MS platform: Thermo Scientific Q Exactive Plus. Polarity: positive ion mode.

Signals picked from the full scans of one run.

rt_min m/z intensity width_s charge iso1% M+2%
1.36 252.0727 1.4e6 4 - - -
1.36 363.1548 1.2e6 4 - - -
1.36 268.1040 6.2e5 4 - - -
1.36 486.1712 5.6e5 3 1 21 -
1.38 86.0965 3.6e6 3 - - -
1.38 305.0979 1.1e6 5 1 13 -
1.38 272.1240 6.8e5 5 - - -
1.38 97.0648 6.6e5 7 - - -
1.39 195.1228 1.6e6 37 1 9 -
1.39 176.0918 1.0e6 5 - - -
1.39 259.0926 9.6e5 12 1 14 -
1.39 240.1805 9.1e5 10 - - -
1.39 254.1598 5.5e5 11 - - -
1.39 121.0842 4.9e5 21 - - -
1.40 142.1227 1.6e6 5 1 8 -
1.42 221.0921 1.5e6 5 - - -
1.42 318.1295 4.5e5 5 - - -
1.43 88.0758 2.5e6 12 - - -
1.43 232.1293 1.4e6 5 1 10 -
1.43 132.0955 8.3e5 8 - - -
1.44 101.0233 2.6e6 5 - - -
1.44 246.1449 2.2e6 5 1 13 -
1.45 416.1410 2.9e6 5 1 19 -
1.45 226.1551 1.9e6 5 1 13 -
1.45 332.0740 4.6e5 5 - - -
1.47 276.1078 4.0e6 4 1 10 -
1.47 240.0867 1.6e6 7 1 12 -
1.47 383.1480 1.2e6 8 1 14 -
1.47 284.0990 1.1e6 5 1 14 -
1.47 425.2127 9.8e5 5 1 21 -
1.47 206.1024 6.2e5 5 - - -
1.47 213.9796 5.1e5 7 - - -
1.47 316.1002 4.6e5 5 - - -
1.48 358.1972 5.8e5 7 1 20 -
1.49 132.0966 2.2e6 6 - - -
1.49 162.0551 1.7e6 5 1 9 -
1.49 434.2132 1.0e6 6 1 14 -
1.49 224.0554 7.9e5 5 1 13 -
1.49 355.1499 5.6e5 5 1 15 -
1.49 260.1969 5.5e5 5 - - -
1.49 269.0882 4.6e5 6 - - -
1.51 220.0817 1.8e6 5 1 9 -
1.51 219.1341 1.4e6 5 1 12 -
1.51 129.1023 7.3e5 5 - - -
1.52 121.0648 1.1e6 8 1 12 -
1.52 334.1607 5.2e5 6 1 13 -
1.53 98.5120 2.2e6 16 - - -
1.55 151.0615 1.1e6 6 - - -
1.56 233.1133 4.2e6 5 1 9 -
1.56 315.1775 7.6e5 5 1 14 16
1.57 229.1186 1.8e6 5 1 13 4
1.57 212.1029 1.3e6 7 1 9 -
1.57 157.0973 6.5e5 8 - - -
1.57 195.0764 6.0e5 6 - - -
1.60 230.1136 6.6e5 6 1 10 -
1.61 217.1548 1.5e6 5 1 12 -
1.61 220.1182 9.3e5 40 1 11 -
1.62 261.1446 1.2e6 7 1 12 -
1.62 207.0798 6.2e5 6 - - -
1.64 152.0568 3.5e6 6 1 5 -
1.64 132.1060 1.9e6 4 - - -
1.64 268.1040 1.7e6 6 1 10 -
1.64 206.1389 1.2e6 43 - - -
1.64 257.1133 5.1e5 8 1 16 -
1.65 153.0658 6.5e5 9 - - -
1.66 88.0758 3.1e6 13 - - -
1.67 237.0871 4.7e5 7 1 12 -
1.69 142.1228 6.6e5 9 1 9 -
1.71 182.0674 2.0e6 7 1 6 -
1.71 253.0933 4.4e5 10 - - -
1.75 184.0606 9.5e5 8 1 8 -
1.75 140.0343 8.9e5 7 - - -
1.75 203.1392 5.6e5 8 1 10 -
1.81 180.0882 4.9e5 8 1 7 -
1.82 151.0967 4.1e6 8 1 6 -
1.82 196.1545 3.6e6 7 1 8 -
1.82 168.1233 1.3e6 7 1 6 -
1.87 210.1338 7.8e5 7 1 8 -
1.91 434.1892 2.1e6 6 1 19 8
1.92 153.0409 9.9e5 8 1 4 -
1.93 114.0914 4.0e6 29 - - -
1.99 118.0863 2.8e6 4 - - -
1.99 213.0872 5.7e5 8 1 16 -
2.02 224.0781 7.8e5 6 1 9 -
2.06 204.0869 6.6e5 8 1 8 -
2.15 100.0758 3.2e6 19 - - -
2.21 100.0758 3.9e6 3 - - -
2.21 101.0598 2.6e6 10 1 5 -
2.23 190.1075 5.3e5 8 1 9 -
2.31 217.1549 1.2e6 7 1 11 -
2.31 127.0754 7.6e5 8 1 6 -
2.38 247.1289 9.3e5 7 1 10 -
2.41 167.0565 1.5e6 11 1 6 -
2.46 113.9638 1.5e6 9 - - -
2.46 103.0543 1.4e6 5 - - -
2.47 210.0762 1.3e6 8 1 11 -
2.49 279.1011 3.5e6 8 1 10 5
2.51 173.1650 2.5e6 8 1 8 -
2.51 216.1426 4.7e5 35 - - -
2.51 166.0788 4.5e5 7 - - -
2.51 88.0758 3.3e6 13 - - -
2.53 103.0542 2.3e6 4 - - -
2.53 100.0722 9.6e5 8 - - -
2.54 98.5121 2.7e6 178 - - -
2.55 113.9638 1.5e6 48 1 2 13
2.58 118.0863 3.0e6 36 - - -
2.60 199.1442 2.7e6 9 1 10 -
2.62 103.0543 3.4e6 5 - - -
2.62 127.0503 2.7e6 11 1 5 -
2.62 100.0793 1.2e6 5 - - -
2.62 145.1337 8.3e5 21 - - -
2.62 100.0803 5.3e5 6 - - -
2.64 158.9615 1.0e6 102 - - -
2.64 139.9823 5.3e5 241 - - -
2.64 120.0761 4.9e5 9 - - -
2.67 118.0863 3.1e6 6 - - -
2.70 131.0493 1.9e6 6 1 8 -
2.70 107.0492 1.2e6 11 1 10 -
2.70 149.0599 1.2e6 10 1 11 -
2.70 91.0542 8.8e5 17 1 8 -
2.70 331.1654 5.1e5 5 1 20 -
2.70 167.0838 6.6e5 9 - - -
2.74 328.1393 6.3e5 17 1 16 -
2.75 219.1342 9.1e5 9 1 8 -
2.80 162.9983 4.8e5 333 - - -
2.84 254.1601 1.3e6 10 1 11 -
2.84 191.0916 8.1e5 10 1 8 -
2.88 255.1455 5.4e5 9 1 12 -
2.91 88.0759 2.4e6 10 - - -
2.94 246.1451 7.9e5 7 1 11 -
2.96 260.1608 5.6e5 8 1 12 -
3.01 203.1394 1.4e6 8 1 8 -
3.06 160.0971 7.3e5 10 1 7 -
3.11 88.0759 2.3e6 7 - - -
3.17 88.0758 2.2e6 7 - - -
3.20 233.1498 4.8e5 8 1 10 -
3.21 272.1606 7.3e5 10 1 12 -
3.22 118.0863 2.7e6 14 - - -
3.22 173.1651 7.1e5 10 1 10 -
3.22 143.1180 6.0e5 7 1 8 -
3.27 188.0708 6.1e5 74 - - -
3.30 205.0975 9.8e5 76 - - -
3.32 113.9638 1.2e6 3 - - -
3.34 247.1290 2.5e6 8 1 11 1
3.38 261.1447 1.8e6 8 1 12 -
3.38 113.9639 1.3e6 114 - - -
3.38 243.1342 5.4e5 8 1 12 -
3.40 212.1494 8.2e5 12 1 8 -
3.42 88.0759 2.2e6 19 - - -
3.47 158.9615 9.3e5 177 - - -
3.50 254.1600 3.4e6 8 1 10 1
3.51 209.1022 1.6e6 8 1 8 -
3.56 210.1702 4.6e5 10 1 9 -
3.64 91.0391 5.5e5 14 - - -
3.65 203.1393 6.4e5 7 1 8 -
3.69 189.1235 4.1e6 7 1 8 1
3.70 118.0863 2.8e6 34 - - -
3.74 88.0759 2.2e6 7 - - -
3.79 88.0759 2.2e6 5 - - -
3.79 247.1115 1.0e6 20 1 10 -
3.83 247.1291 1.3e6 6 1 10 -
3.86 118.0863 2.6e6 24 - - -
3.89 208.0607 3.6e6 6 1 9 -
3.89 162.0552 9.1e5 6 1 7 -
3.91 261.1448 1.6e6 6 1 11 -
3.91 243.1343 4.9e5 6 1 11 -
3.92 318.1663 4.7e5 6 1 15 -
3.95 88.0759 2.4e6 14 - - -
3.96 526.2439 5.6e5 6 2 54 -
4.02 359.0909 7.0e5 10 1 15 4
4.05 231.1706 1.4e6 5 1 10 -
4.07 145.1337 5.4e5 7 1 7 -
4.09 255.1341 7.9e5 5 1 13 -
4.09 237.1235 5.0e5 5 - - -
4.20 88.0759 2.4e6 6 - - -
4.28 88.0759 2.5e6 5 - - -
4.29 281.0995 4.4e5 4 - - -
4.30 331.1977 4.4e5 4 1 16 -
4.33 298.1862 4.1e6 6 1 13 3
4.33 235.1178 2.4e6 5 1 9 -
4.33 270.1549 2.2e6 7 1 10 2
4.33 274.1763 6.6e5 5 1 13 -
4.35 302.0694 1.7e6 4 1 14 -
4.39 88.0758 2.6e6 8 - - -
4.41 231.1706 3.0e6 5 1 11 -
4.42 474.1733 2.1e6 3 1 22 -
4.43 346.1975 4.4e5 3 - - -
4.44 267.1705 9.5e5 4 - - -
4.46 88.0758 2.8e6 4 - - -
4.48 261.1446 2.4e6 4 1 11 -
4.48 261.1311 7.9e5 3 1 12 -
4.48 298.0969 7.2e5 4 1 13 -
4.48 133.0860 5.3e5 5 - - -
4.49 223.1079 3.0e6 4 - - -
4.49 348.1765 1.6e6 4 1 17 -
4.50 206.0449 1.3e6 4 1 10 -
4.52 118.0651 8.5e5 5 1 8 -
4.52 144.0808 6.8e5 6 1 8 -
4.54 409.1868 3.1e6 3 1 22 3
4.54 118.0863 2.8e6 65 - - -
